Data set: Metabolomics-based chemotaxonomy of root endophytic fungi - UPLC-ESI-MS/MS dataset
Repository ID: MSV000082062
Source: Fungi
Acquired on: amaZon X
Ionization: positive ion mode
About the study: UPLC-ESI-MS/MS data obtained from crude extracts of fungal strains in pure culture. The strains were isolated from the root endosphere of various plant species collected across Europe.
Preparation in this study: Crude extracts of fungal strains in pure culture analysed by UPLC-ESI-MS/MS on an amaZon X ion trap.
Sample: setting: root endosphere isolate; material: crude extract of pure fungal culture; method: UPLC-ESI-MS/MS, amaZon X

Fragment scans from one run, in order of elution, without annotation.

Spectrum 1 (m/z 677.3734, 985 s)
mass_to_charge: [255.270, 281.253, 283.249, 297.257, 309.169, 335.327, 356.003, 389.221, 393.328, 418.180, 424.213, 485.236, 493.120, 533.167, 540.321, 543.270, 561.335, 599.301, 600.556, 615.480, 635.349, 642.731, 646.194, 657.261, 659.459, 661.451, 666.678, 667.230]
ab: [56, 28, 100, 75, 61, 42, 45, 31, 33, 37, 47, 34, 27, 33, 31, 39, 32, 37, 31, 31, 44, 32, 34, 54, 29, 77, 59, 41]

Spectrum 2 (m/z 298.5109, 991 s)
mass_to_charge: [100.024, 109.079, 113.107, 114.988, 124.994, 132.991, 144.176, 146.175, 157.111, 195.053, 228.861, 235.178, 237.209, 239.053, 240.272, 243.272, 253.053, 255.110, 262.075, 265.084, 265.991, 278.076, 279.330, 280.085, 281.056, 281.219, 282.303, 289.803]
ab: [8, 5, 16, 28, 14, 72, 8, 22, 8, 55, 4, 18, 12, 40, 25, 15, 11, 7, 27, 42, 30, 42, 100, 16, 38, 5, 20, 18]

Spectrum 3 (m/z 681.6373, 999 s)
mass_to_charge: [232.981, 311.245, 405.335, 407.225, 435.273, 457.147, 482.313, 511.761, 521.245, 543.332, 545.314, 555.321, 555.960, 561.308, 593.646, 617.243, 619.282, 643.308, 647.326, 657.335, 661.658, 662.395, 663.414, 664.385, 670.684, 671.272, 673.067, 679.291]
ab: [53, 65, 40, 63, 60, 44, 42, 73, 44, 100, 62, 49, 47, 48, 40, 49, 52, 35, 47, 42, 41, 41, 86, 99, 36, 56, 45, 56]

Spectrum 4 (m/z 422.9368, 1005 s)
mass_to_charge: [134.119, 135.171, 148.128, 239.130, 296.288, 322.243, 323.222, 336.273, 337.256, 338.288, 350.306, 351.216, 378.285, 405.335, 406.316, 407.263]
ab: [25, 4, 12, 10, 4, 7, 5, 100, 36, 4, 10, 9, 3, 18, 6, 21]

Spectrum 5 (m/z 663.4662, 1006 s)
mass_to_charge: [405.216, 437.391, 495.221, 496.262, 541.457, 543.402, 544.381, 551.303, 552.288, 607.336, 607.816, 608.315, 638.602, 643.433]
ab: [4, 3, 27, 20, 3, 10, 3, 100, 34, 93, 3, 33, 6, 4]

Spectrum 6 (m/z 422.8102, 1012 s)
mass_to_charge: [134.150, 148.143, 162.131, 239.127, 322.263, 336.266, 337.230, 338.259, 350.291, 351.334, 364.236, 365.307, 378.303, 405.277, 406.239, 407.277]
ab: [8, 12, 4, 10, 8, 100, 32, 4, 9, 7, 3, 4, 4, 22, 6, 16]

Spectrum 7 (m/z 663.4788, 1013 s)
mass_to_charge: [379.277, 495.306, 496.253, 543.384, 551.275, 552.264, 607.319, 608.322, 647.256, 650.885]
ab: [4, 33, 17, 10, 100, 33, 93, 26, 3, 3]

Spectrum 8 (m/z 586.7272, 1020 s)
mass_to_charge: [474.334, 475.313, 476.293, 530.342, 531.328, 532.390]
ab: [69, 30, 4, 100, 32, 4]

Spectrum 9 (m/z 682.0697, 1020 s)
mass_to_charge: [232.936, 233.185, 261.740, 290.272, 337.272, 354.197, 357.397, 406.940, 427.210, 444.784, 474.254, 481.670, 483.258, 491.849, 505.229, 523.253, 532.742, 548.272, 582.272, 599.394, 614.467, 621.385, 657.229, 662.577, 664.326, 670.323, 672.301, 674.433]
ab: [48, 57, 30, 33, 41, 31, 42, 37, 40, 100, 42, 54, 42, 42, 32, 45, 55, 31, 36, 34, 56, 49, 31, 43, 51, 33, 41, 59]

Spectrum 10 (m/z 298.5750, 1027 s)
mass_to_charge: [109.084, 124.084, 129.053, 143.019, 147.120, 164.209, 172.834, 176.897, 205.239, 238.991, 241.053, 252.885, 263.085, 268.204, 278.708, 279.146, 280.123, 281.208, 284.990]
ab: [32, 35, 73, 15, 52, 100, 41, 43, 19, 50, 43, 70, 74, 5, 15, 29, 31, 40, 53]

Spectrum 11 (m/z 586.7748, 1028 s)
mass_to_charge: [281.252, 283.233, 371.289, 372.177, 473.293, 474.312, 475.319, 476.317, 530.353, 531.320, 532.257, 541.312, 559.306, 567.974, 568.365, 569.367]
ab: [16, 16, 6, 5, 4, 65, 30, 8, 100, 35, 6, 6, 3, 3, 8, 16]

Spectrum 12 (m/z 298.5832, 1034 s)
mass_to_charge: [147.065, 151.178, 172.831, 177.022, 179.022, 180.020, 180.959, 186.834, 194.178, 196.239, 199.053, 225.085, 252.177, 252.807, 255.272, 256.241, 261.178, 268.334, 279.179, 280.704, 281.088, 282.147]
ab: [48, 33, 8, 59, 59, 15, 42, 20, 16, 13, 35, 50, 20, 44, 25, 100, 74, 31, 52, 12, 46, 9]

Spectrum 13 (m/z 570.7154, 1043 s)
mass_to_charge: [177.028, 221.065, 227.172, 265.066, 281.212, 283.271, 297.291, 327.162, 371.184, 372.192, 383.302, 411.491, 415.146, 552.297, 552.705, 553.333, 554.306, 560.601, 561.583]
ab: [5, 6, 4, 6, 6, 5, 4, 4, 100, 15, 5, 3, 6, 8, 5, 99, 21, 4, 4]

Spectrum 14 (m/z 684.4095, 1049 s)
mass_to_charge: [268.998, 284.923, 324.990, 355.032, 355.982, 359.009, 359.998, 360.957, 362.718, 429.056, 430.054, 431.080]
ab: [5, 7, 4, 23, 4, 7, 7, 3, 3, 100, 29, 11]

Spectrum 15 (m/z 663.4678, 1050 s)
mass_to_charge: [269.251, 283.251, 489.361, 495.276, 496.263, 543.323, 551.317, 552.326, 607.338, 608.341]
ab: [4, 3, 3, 23, 16, 4, 93, 30, 100, 39]

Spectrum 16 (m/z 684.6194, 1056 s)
mass_to_charge: [268.974, 355.064, 356.045, 359.010, 429.039, 430.044, 431.052]
ab: [6, 32, 7, 5, 100, 32, 16]

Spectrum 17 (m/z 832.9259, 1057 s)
mass_to_charge: [266.916, 268.994, 269.946, 270.898, 284.936, 355.047, 356.033, 356.995, 415.001, 429.059, 430.028, 503.039]
ab: [4, 18, 3, 3, 8, 100, 22, 3, 4, 10, 3, 5]

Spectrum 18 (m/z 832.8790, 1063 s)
mass_to_charge: [266.977, 268.934, 270.940, 284.989, 355.024, 356.011, 357.008, 429.048, 502.960]
ab: [5, 17, 5, 7, 100, 21, 3, 11, 8]

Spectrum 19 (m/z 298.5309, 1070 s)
mass_to_charge: [130.172, 133.030, 140.067, 160.053, 162.834, 183.154, 185.959, 190.991, 228.272, 242.102, 250.868, 252.723, 253.181, 263.147, 265.202, 268.272, 274.728, 276.303, 278.934, 279.195, 281.223, 295.275]
ab: [56, 24, 34, 26, 18, 28, 17, 20, 29, 25, 29, 52, 19, 26, 22, 27, 26, 20, 27, 100, 71, 17]

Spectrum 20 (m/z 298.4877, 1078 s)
mass_to_charge: [113.147, 133.094, 139.954, 170.209, 176.909, 185.953, 186.940, 212.209, 218.025, 252.934, 254.272, 255.322, 256.834, 263.190, 273.784, 274.710, 276.802, 279.097, 280.178, 286.803, 296.321]
ab: [46, 87, 46, 38, 38, 100, 74, 29, 32, 29, 47, 43, 50, 33, 64, 60, 31, 34, 52, 54, 53]

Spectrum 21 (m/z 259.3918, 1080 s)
mass_to_charge: [121.031, 167.147, 173.968, 189.146, 212.241, 230.166, 235.826, 236.938, 240.089, 241.118, 241.831, 243.836, 252.803]
ab: [4, 5, 100, 5, 4, 4, 22, 6, 20, 8, 9, 15, 5]

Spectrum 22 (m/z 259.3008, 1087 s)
mass_to_charge: [117.053, 167.991, 168.216, 173.984, 196.180, 212.803, 216.903, 230.202, 230.853, 233.840, 235.808, 236.848, 239.122, 239.924, 241.152, 241.781, 248.962, 255.772]
ab: [5, 4, 3, 100, 8, 3, 6, 12, 5, 5, 36, 6, 7, 11, 15, 16, 14, 3]

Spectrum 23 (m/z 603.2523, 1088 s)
mass_to_charge: [265.287, 269.157, 354.243, 371.084, 385.303, 389.210, 415.245, 416.220, 448.897, 465.690, 519.244, 519.866, 537.366, 543.552, 554.147, 557.525, 558.644, 563.375, 567.347, 575.416, 578.148, 580.887, 583.002, 584.041, 584.366, 585.440, 586.337, 592.483]
ab: [36, 25, 23, 16, 17, 20, 26, 58, 17, 24, 19, 17, 16, 29, 30, 28, 27, 29, 19, 28, 17, 20, 20, 36, 100, 54, 23, 23]

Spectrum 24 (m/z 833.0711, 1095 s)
mass_to_charge: [266.945, 268.961, 269.906, 270.908, 284.949, 285.927, 298.944, 324.391, 324.926, 355.034, 356.017, 357.065, 416.011, 428.962, 502.839, 771.454, 773.981, 786.481, 786.843, 813.833]
ab: [3, 22, 8, 6, 9, 4, 5, 4, 3, 100, 20, 7, 3, 7, 3, 3, 3, 4, 3, 4]

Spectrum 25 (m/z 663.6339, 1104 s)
mass_to_charge: [330.272, 495.196, 495.362, 496.234, 515.685, 543.338, 544.339, 545.389, 549.185, 551.267, 552.249, 553.276, 554.741, 556.366, 564.582, 583.189, 597.559, 606.513, 607.334, 607.753, 608.340, 616.558, 617.280, 617.661, 618.784, 622.087, 647.392, 648.531]
ab: [3, 22, 6, 17, 9, 70, 24, 7, 6, 74, 36, 4, 4, 4, 6, 6, 4, 3, 100, 5, 32, 16, 4, 5, 5, 4, 6, 4]

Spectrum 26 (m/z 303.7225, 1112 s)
mass_to_charge: [278.796, 280.788, 281.302, 281.836, 282.278, 283.059]
ab: [13, 100, 7, 12, 4, 6]

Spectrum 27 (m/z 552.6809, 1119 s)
mass_to_charge: [359.890, 361.862, 362.887, 471.684, 472.818, 473.796, 475.435, 475.893, 489.970, 490.489, 491.097, 491.519, 491.777, 492.090, 492.296, 493.155, 493.450, 494.098, 494.536, 494.836, 495.532, 523.181, 523.445, 523.616, 524.164, 533.343, 534.052, 539.960]
ab: [9, 100, 11, 8, 8, 7, 9, 7, 11, 11, 17, 20, 11, 8, 11, 18, 15, 15, 14, 10, 9, 11, 13, 9, 11, 10, 8, 8]

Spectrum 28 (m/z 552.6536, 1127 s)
mass_to_charge: [359.899, 361.855, 362.902, 471.684, 472.455, 472.997, 473.955, 476.248, 489.212, 490.922, 491.468, 491.836, 492.070, 492.423, 492.684, 493.272, 494.144, 494.400, 494.674, 495.840, 496.431, 522.838, 523.140, 523.492, 523.725, 525.169, 537.530, 550.696]
ab: [15, 100, 11, 7, 9, 7, 8, 6, 6, 13, 16, 9, 8, 8, 12, 14, 8, 7, 7, 6, 6, 9, 11, 6, 16, 6, 7, 6]

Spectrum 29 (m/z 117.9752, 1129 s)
mass_to_charge: [107.854]
ab: [100]

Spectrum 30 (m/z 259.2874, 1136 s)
mass_to_charge: [101.113, 173.178, 173.955, 199.990, 200.963, 203.141, 213.003, 216.990, 220.137, 230.983, 231.890, 234.994, 235.817, 236.237, 236.789, 238.901, 239.146, 239.846, 240.056, 240.866, 241.812, 241.992, 251.022]
ab: [5, 13, 89, 7, 4, 8, 26, 22, 8, 22, 5, 5, 100, 10, 17, 9, 6, 15, 8, 7, 15, 29, 6]
